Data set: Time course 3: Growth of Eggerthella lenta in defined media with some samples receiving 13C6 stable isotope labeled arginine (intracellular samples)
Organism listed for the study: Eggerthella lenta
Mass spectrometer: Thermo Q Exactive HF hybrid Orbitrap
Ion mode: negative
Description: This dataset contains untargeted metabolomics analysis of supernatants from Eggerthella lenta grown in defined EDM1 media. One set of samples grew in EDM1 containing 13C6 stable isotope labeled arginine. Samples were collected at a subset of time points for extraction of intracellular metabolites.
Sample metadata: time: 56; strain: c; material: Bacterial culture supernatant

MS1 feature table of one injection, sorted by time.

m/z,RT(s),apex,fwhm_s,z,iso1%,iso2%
61.9796,370,5.2e4,5,-,-,-
212.0204,370,2.0e4,14,-,-,-
165.0226,371,9.0e4,73,-,-,-
279.0575,372,1.2e5,3,-,-,-
157.0134,372,7.5e4,3,-,-,-
306.0767,372,7.1e4,3,-,-,-
252.0386,372,6.0e4,2,-,-,-
175.9813,372,3.5e4,4,-,-,-
97.9651,372,2.2e4,3,-,-,-
129.9945,372,1.9e4,3,-,-,-
129.9758,373,8.3e4,81,-,-,-
82.9720,373,1.1e4,10,-,-,-
342.8777,373,1.0e4,36,-,-,-
180.9731,373,2.3e4,32,-,-,-
212.1346,373,1.7e4,5,-,-,-
131.0907,373,1.5e4,11,-,-,-
192.9331,373,1.0e4,31,-,-,-
172.9580,374,2.0e4,25,-,-,-
191.9284,375,1.3e4,4,-,-,-
62.9854,375,1.1e4,72,-,-,-
134.8949,376,1.7e4,7,-,-,-
214.9388,376,1.7e4,21,-,-,-
189.8640,376,1.4e4,6,-,-,-
292.8966,376,1.0e4,19,-,-,-
187.8511,377,3.0e4,16,-,-,-
122.9756,377,2.7e4,43,-,-,-
189.8481,377,1.4e4,8,-,-,-
212.0635,377,1.2e4,26,-,-,-
381.9154,377,1.1e4,49,-,-,-
89.0245,378,1.3e5,14,-,-,-
130.0510,378,1.2e5,10,-,-,-
116.0718,378,9.1e4,34,-,-,-
189.8544,378,3.0e4,12,-,-,-
189.8505,378,1.5e4,8,-,-,-
272.8831,378,1.4e4,20,-,-,-
100.9048,378,1.2e4,13,-,-,-
128.0627,378,1.1e4,8,-,-,-
188.8880,378,1.0e4,7,-,-,-
187.8156,379,4.2e4,16,-,-,-
160.8060,379,3.0e4,16,-,-,-
189.8659,379,2.3e4,10,-,-,-
195.9061,379,1.8e4,20,-,-,-
230.8822,379,1.4e4,62,-,-,-
187.8473,379,1.0e4,8,-,-,-
472.8344,379,2.1e4,48,-,-,-
388.7662,379,1.1e4,41,-,-,-
453.8612,379,1.0e4,4,-,-,-
406.8283,379,1.0e4,41,-,-,-
164.9570,379,9.8e3,37,-,-,-
132.0302,380,1.0e4,21,-,-,-
316.8748,382,2.2e4,34,-,-,-
191.9285,382,1.4e4,8,-,-,-
161.8758,382,1.1e4,7,-,-,-
134.9146,382,1.1e4,27,-,-,-
215.0744,383,1.4e4,113,-,-,-
140.9862,385,7.4e4,19,-,-,-
385.8739,385,3.3e4,50,1,25,-
112.9640,385,2.0e4,28,-,-,-
200.0234,385,1.7e4,40,-,-,-
160.8509,385,1.6e4,4,-,-,-
214.8214,385,1.5e4,21,-,-,-
100.9048,385,1.2e4,14,-,-,-
409.8248,385,1.2e4,25,-,-,-
394.8177,385,1.1e4,11,-,-,-
90.9878,385,5.6e4,7,-,-,-
146.9689,385,1.3e4,14,-,-,-
233.9363,385,1.0e4,40,-,-,-
91.0206,386,3.1e4,9,-,-,-
91.0074,386,2.5e4,7,-,-,-
162.8795,386,1.9e4,8,-,-,-
85.0044,386,1.3e4,10,-,-,-
110.0248,386,1.1e4,72,-,-,-
117.0558,386,1.1e4,41,-,-,-
123.9020,387,4.6e4,36,-,-,-
218.9636,387,1.0e4,30,-,-,-
258.9160,388,9.9e4,115,-,-,-
408.8236,388,5.5e4,60,-,-,-
326.9036,388,4.6e4,47,-,-,-
170.8842,388,3.7e4,21,-,-,-
92.9200,388,3.1e4,45,-,-,-
398.7947,388,3.0e4,49,-,-,-
121.9441,388,2.5e4,49,-,-,-
320.7785,388,1.4e4,28,-,-,-
384.8621,388,1.2e4,12,-,-,-
262.8543,388,1.1e4,9,-,-,-
375.8448,388,1.1e4,12,-,-,-
267.8747,388,1.0e4,19,-,-,-
400.7922,388,1.0e4,22,-,-,-
186.8977,388,4.3e4,21,-,-,-
160.8499,388,1.7e4,16,-,-,-
132.8951,388,1.7e4,9,-,-,-
124.8912,388,1.7e4,10,-,-,-
462.8055,388,1.6e4,7,-,-,-
208.9348,388,1.5e4,10,-,-,-
343.8937,388,1.2e4,8,-,-,-
385.8331,388,1.0e4,10,-,-,-
307.8965,388,1.0e4,22,-,-,-
130.0510,389,1.2e5,4,-,-,-
136.9098,389,1.0e5,96,-,-,-
187.9075,389,5.2e4,8,-,-,-
138.8602,389,5.2e4,47,-,-,-
61.9972,389,4.6e4,8,-,-,-
330.8073,389,3.4e4,74,-,-,-
98.9069,389,3.3e4,129,-,-,-
189.9054,389,3.1e4,7,-,-,-
331.9329,389,2.9e4,49,-,-,-
378.8104,389,2.8e4,94,-,-,-
139.8728,389,2.5e4,20,-,-,-
168.9810,389,2.3e4,7,-,-,-
104.9539,389,2.1e4,16,-,-,-
213.8840,389,1.9e4,17,-,-,-
231.8713,389,1.2e4,21,-,-,-
130.9574,389,9.7e3,50,-,-,-
182.8967,390,8.2e4,92,-,-,-
102.9569,390,5.3e4,32,-,-,-
248.8873,390,3.9e4,37,-,-,-
273.8914,390,2.2e4,6,-,-,-
175.0013,390,1.3e4,37,-,-,-
61.9907,390,1.3e4,4,-,-,-
338.8594,390,1.2e4,7,-,-,-
127.0149,390,1.0e4,35,-,-,-
132.8394,390,1.6e4,12,-,-,-
188.8948,390,1.5e4,20,-,-,-
187.8741,390,1.1e4,16,-,-,-
102.0197,391,1.1e5,17,-,-,-
145.8623,391,3.4e4,21,-,-,-
160.8067,391,3.0e4,7,-,-,-
124.8857,391,1.4e4,11,-,-,-
201.9063,391,1.0e4,4,-,-,-
328.8275,391,1.0e4,5,-,-,-
168.8871,392,1.2e5,21,-,-,-
335.8914,392,9.1e4,45,-,-,-
212.8849,392,8.4e4,21,-,-,-
122.8940,392,4.2e4,21,-,-,-
174.9563,392,3.1e4,27,-,-,-
265.8774,392,2.9e4,21,-,-,-
162.8030,392,2.6e4,4,-,-,-
215.8810,392,2.5e4,20,-,-,-
240.8556,392,1.9e4,18,-,-,-
218.8765,392,1.8e4,8,-,-,-
168.8363,392,1.7e4,11,-,-,-
100.9052,392,1.3e4,7,-,-,-
232.7640,392,1.3e4,6,-,-,-
376.8128,393,4.9e4,96,-,-,-
138.9069,393,3.3e4,70,-,-,-
245.8950,393,2.9e4,16,-,-,-
289.8858,393,2.2e4,13,-,-,-
194.9060,393,1.7e4,7,-,-,-
394.8911,393,1.7e4,7,-,-,-
125.8995,393,1.6e4,8,-,-,-
250.8845,393,1.3e4,25,-,-,-
332.8046,393,1.3e4,53,-,-,-
101.0244,393,1.2e4,3,-,-,-
185.8706,393,1.1e4,16,-,-,-
171.8713,393,1.0e4,17,-,-,-
166.8917,393,1.0e4,19,-,-,-
243.8994,393,6.0e4,20,-,-,-
91.0004,393,1.9e4,15,-,-,-
159.8787,393,1.4e4,20,-,-,-
128.8781,394,1.0e5,25,-,-,-
325.8625,394,8.2e4,22,-,-,-
357.8809,394,5.8e4,3,-,-,-
327.8594,394,3.9e4,20,-,-,-
174.8649,394,3.9e4,23,-,-,-
229.8743,394,3.5e4,7,-,-,-
189.8093,394,3.1e4,18,-,-,-
177.9031,394,3.0e4,6,-,-,-
223.9088,394,2.1e4,4,-,-,-
279.8570,394,2.0e4,19,-,-,-
168.8756,394,2.0e4,24,-,-,-
167.8368,395,6.6e4,3,-,-,-
319.8274,395,5.6e4,2,-,-,-
316.8331,395,4.0e4,3,-,-,-
239.8518,395,3.3e4,3,-,-,-
284.8385,395,2.4e4,2,-,-,-
263.8557,395,2.2e4,3,-,-,-
184.8765,395,3.0e4,3,-,-,-
119.9470,396,7.9e4,50,-,-,-
159.8451,397,8.3e4,4,-,-,-
150.8866,397,7.9e4,5,-,-,-
207.7809,397,6.6e4,5,-,-,-
183.8346,397,6.4e4,7,-,-,-
165.8367,397,5.9e4,8,-,-,-
152.8837,397,5.1e4,4,-,-,-
201.7487,397,4.4e4,5,-,-,-
288.7122,397,4.3e4,4,-,-,-
148.0438,397,4.1e4,7,-,-,-
88.0041,397,3.9e4,5,-,-,-
159.8545,397,3.8e4,4,-,-,-
104.0354,397,3.5e4,53,-,-,-
290.7097,397,2.6e4,3,-,-,-
261.8206,397,2.5e4,6,-,-,-
131.0543,397,2.3e4,18,-,-,-
173.8427,398,1.2e5,5,-,-,-
221.9030,398,9.6e4,5,-,-,-
206.8399,398,9.2e4,5,-,-,-
202.8024,398,8.9e4,5,-,-,-
96.9697,398,7.4e4,4,-,-,-
96.9221,398,7.4e4,3,-,-,-
168.8322,398,6.8e4,5,-,-,-
154.9283,398,4.9e4,5,-,-,-
197.0267,398,4.9e4,4,-,-,-
198.5940,398,4.8e4,4,-,-,-
80.9749,398,4.6e4,7,-,-,-
110.8990,398,3.3e4,3,-,-,-
195.0417,398,3.2e4,5,-,-,-
88.0405,398,3.0e4,7,-,-,-
189.8691,398,2.9e4,12,-,-,-
196.5851,398,2.8e4,4,-,-,-
82.9720,398,2.3e4,7,-,-,-
208.8369,398,8.5e4,5,-,-,-
201.8536,398,4.6e4,4,-,-,-
223.9000,398,3.6e4,6,-,-,-
346.6709,398,2.5e4,3,-,-,-
417.6445,399,1.2e5,5,-,-,-
175.8398,399,1.1e5,5,-,-,-
442.6581,399,9.8e4,3,-,-,-
178.8339,399,5.6e4,3,-,-,-
140.8783,399,5.2e4,3,-,-,-
129.8673,399,5.2e4,7,-,-,-
177.8450,399,5.1e4,8,-,-,-
416.6087,399,4.6e4,4,-,-,-
444.6550,399,4.2e4,5,-,-,-
123.8778,399,3.9e4,6,-,-,-
469.7130,400,9.4e4,3,-,-,-
467.7161,400,9.2e4,4,-,-,-
151.8742,400,8.7e4,6,-,-,-
437.6875,400,8.7e4,5,-,-,-
436.6672,400,7.0e4,5,-,-,-
445.6753,400,6.9e4,5,-,-,-
471.7099,400,6.8e4,5,-,-,-
170.8481,400,6.6e4,5,-,-,-
186.8655,400,5.7e4,5,-,-,-
213.8734,400,4.7e4,7,-,-,-
205.7882,400,3.0e4,5,-,-,-
159.8602,400,2.6e4,3,-,-,-
246.8475,400,2.5e4,4,-,-,-
180.8997,400,1.2e5,9,-,-,-
138.8815,400,1.1e5,4,-,-,-
156.8658,400,1.0e5,8,-,-,-
277.7703,400,9.9e4,7,-,-,-
285.8143,400,9.7e4,7,-,-,-
283.8173,400,9.5e4,7,-,-,-
64.4553,400,8.0e4,5,-,-,-
220.8531,400,5.8e4,7,-,-,-
183.8715,400,3.4e4,4,-,-,-
281.7645,400,3.3e4,7,-,-,-
180.8770,400,2.9e4,4,-,-,-
287.8113,400,2.9e4,7,-,-,-
262.8132,400,2.4e4,5,-,-,-
117.9132,400,2.3e4,5,-,-,-
121.9046,401,1.2e5,8,-,-,-
232.8536,401,1.1e5,5,-,-,-
299.7304,401,1.0e5,4,-,-,-
164.8975,401,8.9e4,8,-,-,-
279.7673,401,8.4e4,8,-,-,-
269.8451,401,8.4e4,5,-,-,-
234.8508,401,7.8e4,6,-,-,-
63.9560,401,7.7e4,5,-,-,-
222.8301,401,7.4e4,5,-,-,-
225.8975,401,6.8e4,10,-,-,-
241.7936,401,6.6e4,8,-,-,-
220.8453,401,6.1e4,5,-,-,-
136.9098,401,5.9e4,7,-,-,-
63.9571,401,5.6e4,9,-,-,-
64.4563,401,5.3e4,9,-,-,-
266.8509,401,5.0e4,5,-,-,-
196.8771,401,4.9e4,6,-,-,-
120.9077,401,4.6e4,7,-,-,-
194.8976,401,4.4e4,8,-,-,-
184.8768,401,4.3e4,3,-,-,-
222.8503,401,4.3e4,5,-,-,-
222.8424,401,4.1e4,3,-,-,-
166.8946,401,3.3e4,5,-,-,-
148.9103,401,3.2e4,5,-,-,-
295.8739,401,3.0e4,4,-,-,-
128.8814,401,3.0e4,3,-,-,-
166.8663,401,3.0e4,5,-,-,-
64.9546,401,2.8e4,4,-,-,-
243.8819,401,2.0e4,5,-,-,-
192.9002,401,1.1e5,6,-,-,-
223.8396,401,1.1e5,5,-,-,-
319.8273,401,9.8e4,6,-,-,-
357.8808,401,8.4e4,7,-,-,-
224.8271,401,6.9e4,5,-,-,-
263.8555,401,4.3e4,8,-,-,-
239.8519,401,4.0e4,6,-,-,-
141.8681,401,3.7e4,4,-,-,-
137.8982,401,3.3e4,8,-,-,-
268.8480,401,3.1e4,5,-,-,-
143.8653,401,3.0e4,4,-,-,-
262.8921,401,2.9e4,5,-,-,-
343.8284,401,2.9e4,3,-,-,-
254.8267,401,2.6e4,5,-,-,-
241.8488,401,2.5e4,6,-,-,-
277.8769,401,2.3e4,8,-,-,-
226.8242,401,2.3e4,3,-,-,-
333.8388,401,1.6e4,5,-,-,-
92.9201,401,1.5e4,8,-,-,-
307.8562,401,1.5e4,8,-,-,-
248.8874,401,1.4e4,5,-,-,-
214.8800,402,9.7e4,8,-,-,-
282.8412,402,6.9e4,6,-,-,-
359.8777,402,6.3e4,7,-,-,-
173.8289,402,5.3e4,6,-,-,-
279.8574,402,3.9e4,8,-,-,-
135.9025,402,3.5e4,8,-,-,-
281.8547,402,2.8e4,6,-,-,-
138.9069,402,1.9e4,7,-,-,-
198.8743,402,1.8e4,6,-,-,-
137.0244,402,1.5e4,9,-,-,-
321.9038,403,5.6e4,7,-,-,-
100.9365,403,5.0e4,8,-,-,-
327.8594,403,5.0e4,8,-,-,-
321.7680,403,3.5e4,7,-,-,-
191.8585,403,3.4e4,6,-,-,-
341.7191,403,2.5e4,6,-,-,-
313.8054,403,1.5e4,5,-,-,-
275.8800,404,8.7e4,8,-,-,-
134.8653,404,8.0e4,8,-,-,-
144.9549,404,7.8e4,3,-,-,-
319.7710,404,6.0e4,7,-,-,-
284.8384,404,4.9e4,7,-,-,-
189.8619,404,3.5e4,9,-,-,-
295.8313,404,3.2e4,6,-,-,-
248.9220,404,3.0e4,7,-,-,-
256.8466,404,3.0e4,7,-,-,-
323.9008,404,2.9e4,6,-,-,-
229.9374,404,2.8e4,6,-,-,-
197.8900,404,2.8e4,6,-,-,-
170.8334,404,2.7e4,6,-,-,-
305.7652,404,2.6e4,4,-,-,-
178.9034,404,2.6e4,7,-,-,-
362.7795,404,2.5e4,6,-,-,-
85.9997,404,2.4e4,7,-,-,-
227.8946,404,2.3e4,7,-,-,-
263.7724,404,2.2e4,4,-,-,-
307.7621,404,2.1e4,4,-,-,-
271.9215,404,2.0e4,6,-,-,-
116.9336,404,1.8e4,6,-,-,-
355.7480,404,1.7e4,5,-,-,-
172.8306,404,1.5e4,5,-,-,-
362.8757,404,1.3e4,6,-,-,-
85.9466,404,1.1e4,7,-,-,-
325.8625,404,1.3e5,8,-,-,-
187.9419,404,9.6e4,8,-,-,-
229.8743,404,7.4e4,8,-,-,-
115.9157,404,5.8e4,4,-,-,-
216.8811,404,4.4e4,6,-,-,-
218.8765,404,3.0e4,5,-,-,-
148.9188,404,2.8e4,8,-,-,-
90.9337,404,2.8e4,8,-,-,-
200.8513,404,2.7e4,7,-,-,-
211.8855,404,2.4e4,6,-,-,-
258.9161,404,2.4e4,7,-,-,-
388.8420,404,2.2e4,6,-,-,-
299.7765,404,2.2e4,6,-,-,-
162.9139,404,1.9e4,5,-,-,-
292.8702,404,1.4e4,5,-,-,-
173.9689,404,1.3e4,7,-,-,-
168.8363,404,1.3e4,4,-,-,-
199.8511,405,1.0e5,7,-,-,-
105.9894,405,5.7e4,11,-,-,-
232.9318,405,5.7e4,7,-,-,-
313.8378,405,5.6e4,8,-,-,-
243.8994,405,5.3e4,6,-,-,-
100.9295,405,4.5e4,6,-,-,-
144.9160,405,4.3e4,5,-,-,-
116.9526,405,4.0e4,9,-,-,-
198.8646,405,3.9e4,5,-,-,-
386.8415,405,2.9e4,6,-,-,-
255.7917,405,2.8e4,7,-,-,-
175.9246,405,2.7e4,8,-,-,-
138.8900,405,2.6e4,9,-,-,-
143.9156,405,2.5e4,7,-,-,-
245.8950,405,2.4e4,5,-,-,-
229.9012,405,2.4e4,5,-,-,-
219.8330,405,2.3e4,6,-,-,-
115.9125,405,2.1e4,7,-,-,-
232.8256,405,1.8e4,4,-,-,-
343.7160,405,1.5e4,4,-,-,-
198.8508,405,1.3e4,4,-,-,-
139.8952,405,1.2e4,4,-,-,-
312.8365,406,1.1e5,6,-,-,-
294.8312,406,1.1e5,6,-,-,-
201.8592,406,9.2e4,5,-,-,-
118.9269,406,8.1e4,9,-,-,-
285.9088,406,6.9e4,7,-,-,-
236.8173,406,6.0e4,5,-,-,-
195.9059,406,5.8e4,6,-,-,-
253.7941,406,5.5e4,7,-,-,-
202.9292,406,5.1e4,8,-,-,-
243.7905,406,4.2e4,7,-,-,-
196.8533,406,3.5e4,6,-,-,-
214.8595,406,3.5e4,7,-,-,-
277.8286,406,3.4e4,6,-,-,-
201.9062,406,3.4e4,8,-,-,-
335.9124,406,3.3e4,4,-,-,-
343.8860,406,3.1e4,4,-,-,-
235.8278,406,3.1e4,7,-,-,-
